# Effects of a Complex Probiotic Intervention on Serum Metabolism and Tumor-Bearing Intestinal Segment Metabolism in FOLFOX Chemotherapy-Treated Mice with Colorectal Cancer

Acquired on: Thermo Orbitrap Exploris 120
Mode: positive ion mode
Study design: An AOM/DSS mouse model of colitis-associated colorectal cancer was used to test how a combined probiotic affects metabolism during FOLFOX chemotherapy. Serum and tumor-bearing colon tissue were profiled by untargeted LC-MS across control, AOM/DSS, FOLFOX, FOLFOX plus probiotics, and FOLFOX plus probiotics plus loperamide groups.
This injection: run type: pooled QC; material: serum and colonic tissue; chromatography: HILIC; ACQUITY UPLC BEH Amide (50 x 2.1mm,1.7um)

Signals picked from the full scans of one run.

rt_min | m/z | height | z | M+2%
2.03 | 492.309 | 2.8e6 | - | -
2.03 | 582.320 | 1.6e6 | 1 | -
2.03 | 704.577 | 1.4e6 | 1 | -
2.03 | 574.317 | 1.2e6 | 1 | -
2.03 | 782.569 | 7.3e5 | 1 | -
2.03 | 370.259 | 6.5e5 | - | -
2.03 | 812.543 | 4.6e5 | 1 | -
2.03 | 570.349 | 4.1e5 | - | -
2.03 | 811.668 | 2.8e5 | - | -
2.04 | 504.343 | 2.6e6 | - | -
2.04 | 516.249 | 2.4e6 | 1 | -
2.04 | 931.578 | 1.9e6 | 1 | -
2.04 | 490.291 | 1.8e6 | - | -
2.04 | 506.265 | 1.7e6 | - | -
2.04 | 138.055 | 1.5e6 | - | -
2.04 | 786.601 | 1.1e6 | 1 | 29
2.04 | 562.325 | 9.9e5 | 1 | -
2.04 | 760.583 | 7.7e5 | 1 | -
2.04 | 436.282 | 5.8e5 | - | -
2.04 | 171.149 | 5.7e5 | - | -
2.04 | 466.294 | 5.5e5 | - | -
2.04 | 538.231 | 4.8e5 | - | -
2.04 | 784.584 | 4.7e5 | - | -
2.04 | 598.317 | 4.0e5 | - | -
2.04 | 559.151 | 3.9e5 | - | -
2.04 | 313.274 | 3.5e5 | - | -
2.04 | 188.128 | 3.2e5 | - | -
2.04 | 885.546 | 2.6e5 | - | -
2.04 | 619.273 | 1.9e5 | - | -
2.04 | 628.500 | 1.7e5 | - | -
2.04 | 179.118 | 1.3e5 | - | -
2.05 | 476.276 | 3.4e6 | 1 | -
2.05 | 174.103 | 3.1e6 | 1 | -
2.05 | 291.070 | 2.7e6 | 1 | -
2.05 | 558.320 | 2.6e6 | 1 | -
2.05 | 584.371 | 2.0e6 | 1 | 14
2.05 | 248.168 | 1.7e6 | - | -
2.05 | 758.570 | 1.6e6 | 1 | -
2.05 | 492.249 | 1.5e6 | - | -
2.05 | 540.366 | 1.3e6 | 1 | -
2.05 | 466.329 | 1.2e6 | - | -
2.05 | 170.117 | 6.9e5 | - | -
2.05 | 231.141 | 6.6e5 | - | -
2.05 | 533.325 | 6.6e5 | - | -
2.05 | 672.410 | 6.1e5 | 2 | -
2.05 | 806.570 | 5.3e5 | 1 | -
2.05 | 326.196 | 5.2e5 | - | -
2.05 | 694.422 | 5.2e5 | 2 | -
2.05 | 538.386 | 5.1e5 | 1 | -
2.05 | 498.258 | 4.4e5 | - | -
2.05 | 566.323 | 4.4e5 | - | -
2.05 | 650.396 | 4.4e5 | - | -
2.05 | 810.600 | 3.8e5 | 1 | -
2.05 | 909.546 | 2.8e5 | - | -
2.05 | 300.217 | 2.8e5 | - | -
2.05 | 732.611 | 2.0e5 | - | -
2.05 | 926.521 | 2.0e5 | - | -
2.05 | 199.180 | 2.0e5 | - | -
2.05 | 514.293 | 1.9e5 | - | -
2.05 | 610.184 | 1.8e5 | - | -
2.05 | 685.204 | 1.3e5 | - | -
2.05 | 337.142 | 1.2e5 | - | -
2.05 | 835.605 | 1.2e5 | - | -
2.06 | 412.306 | 2.6e6 | 1 | -
2.06 | 452.277 | 8.8e5 | - | -
2.06 | 583.256 | 5.9e5 | 1 | -
2.06 | 88.076 | 4.7e5 | - | -
2.06 | 588.366 | 4.4e5 | - | -
2.06 | 275.143 | 3.9e5 | - | -
2.06 | 219.076 | 3.1e5 | - | -
2.06 | 99.055 | 3.1e5 | - | -
2.06 | 159.076 | 2.9e5 | - | -
2.06 | 479.230 | 2.8e5 | - | -
2.06 | 310.201 | 2.6e5 | - | -
2.06 | 155.118 | 1.8e5 | - | -
2.06 | 526.351 | 1.5e5 | - | -
2.06 | 628.886 | 1.4e5 | - | -
2.08 | 288.217 | 3.0e6 | 1 | -
2.08 | 358.259 | 1.8e6 | 1 | -
2.08 | 169.076 | 1.2e6 | - | -
2.08 | 125.071 | 9.5e5 | - | -
2.08 | 85.076 | 9.1e5 | - | -
2.08 | 100.039 | 7.3e5 | - | -
2.08 | 452.313 | 6.6e5 | - | -
2.08 | 462.335 | 4.9e5 | - | -
2.08 | 274.274 | 4.8e5 | 1 | -
2.08 | 606.319 | 4.8e5 | - | -
2.08 | 211.039 | 4.7e5 | - | -
2.08 | 171.092 | 4.5e5 | - | -
2.08 | 622.291 | 3.9e5 | 1 | -
2.08 | 381.254 | 3.7e5 | - | -
2.08 | 81.045 | 3.5e5 | - | -
2.08 | 203.081 | 3.5e5 | - | -
2.08 | 315.134 | 3.1e5 | - | -
2.08 | 169.061 | 2.9e5 | - | -
2.08 | 86.060 | 2.5e5 | - | -
2.08 | 101.071 | 2.4e5 | - | -
2.08 | 129.102 | 2.2e5 | - | -
2.08 | 135.003 | 2.0e5 | - | -
2.08 | 184.003 | 1.7e5 | - | -
2.08 | 614.485 | 1.7e5 | - | -
2.08 | 188.023 | 1.7e5 | - | -
2.08 | 195.061 | 1.6e5 | - | -
2.08 | 440.279 | 1.4e5 | - | -
2.08 | 130.050 | 1.3e5 | - | -
2.08 | 376.142 | 1.3e5 | - | -
2.08 | 137.107 | 1.3e5 | - | -
2.08 | 809.588 | 1.0e5 | - | -
2.08 | 107.967 | 1.0e5 | - | -
2.08 | 72.044 | 1.0e5 | - | -
2.08 | 147.055 | 1.0e5 | - | -
2.08 | 290.269 | 9.3e4 | - | -
2.08 | 80.948 | 8.8e4 | - | -
2.08 | 127.087 | 8.8e4 | - | -
2.09 | 240.102 | 2.7e6 | 1 | -
2.09 | 118.032 | 1.2e6 | - | -
2.09 | 440.314 | 1.1e6 | - | -
2.09 | 324.061 | 6.2e5 | - | -
2.09 | 248.132 | 4.4e5 | - | -
2.09 | 84.044 | 3.3e5 | - | -
2.09 | 410.291 | 2.3e5 | - | -
2.09 | 128.071 | 2.2e5 | - | -
2.09 | 196.080 | 2.2e5 | - | -
2.09 | 162.066 | 2.0e5 | - | -
2.09 | 170.012 | 1.9e5 | - | -
2.09 | 228.196 | 1.8e5 | - | -
2.09 | 539.355 | 1.7e5 | - | -
2.09 | 92.037 | 1.6e5 | - | -
2.09 | 161.071 | 1.6e5 | - | -
2.09 | 352.151 | 1.5e5 | - | -
2.09 | 158.060 | 1.2e5 | - | -
2.09 | 115.050 | 1.2e5 | - | -
2.09 | 244.191 | 9.1e4 | - | -
2.09 | 606.368 | 9.0e4 | - | -
2.09 | 139.915 | 8.9e4 | - | -
2.09 | 812.614 | 8.6e4 | - | -
2.10 | 388.306 | 3.3e6 | 1 | -
2.10 | 297.145 | 9.0e5 | - | -
2.10 | 552.403 | 2.6e5 | - | -
2.10 | 356.243 | 1.7e5 | - | -
2.10 | 370.174 | 1.6e5 | - | -
2.10 | 149.071 | 1.3e5 | - | -
2.10 | 90.055 | 1.2e5 | - | -
2.10 | 230.121 | 1.1e5 | - | -
2.10 | 132.077 | 1.0e5 | - | -
2.10 | 140.082 | 9.8e4 | - | -
2.10 | 88.051 | 9.1e4 | - | -
2.10 | 145.097 | 8.1e4 | - | -
2.10 | 174.128 | 7.8e4 | - | -
2.10 | 512.415 | 7.7e4 | - | -
2.11 | 534.320 | 1.0e6 | 1 | -
2.11 | 319.127 | 9.1e5 | - | -
2.11 | 114.066 | 7.5e5 | - | -
2.11 | 582.318 | 7.4e5 | - | -
2.11 | 332.218 | 7.2e5 | 1 | -
2.11 | 286.201 | 5.7e5 | 1 | -
2.11 | 598.291 | 5.2e5 | - | -
2.11 | 86.096 | 4.8e5 | - | -
2.11 | 716.436 | 4.4e5 | 2 | -
2.11 | 130.065 | 3.5e5 | - | -
2.11 | 158.129 | 3.0e5 | - | -
2.11 | 130.159 | 2.7e5 | - | -
2.11 | 177.066 | 2.7e5 | - | -
2.11 | 112.059 | 2.1e5 | - | -
2.11 | 695.426 | 1.5e5 | - | -
2.11 | 354.200 | 1.3e5 | - | -
2.11 | 212.092 | 1.1e5 | - | -
2.11 | 195.123 | 7.2e4 | - | -
2.11 | 202.180 | 7.2e4 | - | -
2.12 | 384.275 | 3.3e6 | 1 | -
2.12 | 562.350 | 1.7e6 | 1 | 7
2.12 | 279.134 | 1.3e6 | - | -
2.12 | 335.101 | 5.2e5 | - | -
2.12 | 439.365 | 5.0e5 | - | -
2.12 | 122.071 | 3.7e5 | - | -
2.12 | 738.449 | 3.5e5 | 2 | -
2.12 | 542.289 | 2.5e5 | - | -
2.12 | 135.092 | 2.3e5 | - | -
2.12 | 276.098 | 2.0e5 | - | -
2.12 | 145.076 | 1.6e5 | - | -
2.12 | 121.065 | 1.1e5 | - | -
2.12 | 170.071 | 8.3e4 | - | -
2.13 | 512.371 | 1.0e6 | 1 | -
2.13 | 524.278 | 8.3e5 | 1 | -
2.13 | 258.109 | 5.2e5 | - | -
2.13 | 273.181 | 4.9e5 | - | -
2.13 | 126.066 | 4.6e5 | - | -
2.13 | 316.309 | 2.9e5 | - | -
2.13 | 536.371 | 2.9e5 | - | -
2.13 | 180.066 | 2.0e5 | - | -
2.13 | 296.064 | 1.8e5 | - | -
2.13 | 276.090 | 1.6e5 | - | -
2.13 | 280.090 | 1.6e5 | - | -
2.13 | 206.118 | 1.3e5 | - | -
2.14 | 550.314 | 3.9e5 | - | -
2.14 | 510.320 | 3.3e5 | - | -
2.14 | 186.112 | 2.8e5 | - | -
2.14 | 578.322 | 2.7e5 | - | -
2.14 | 382.259 | 2.3e5 | - | -
2.14 | 280.163 | 7.7e4 | - | -
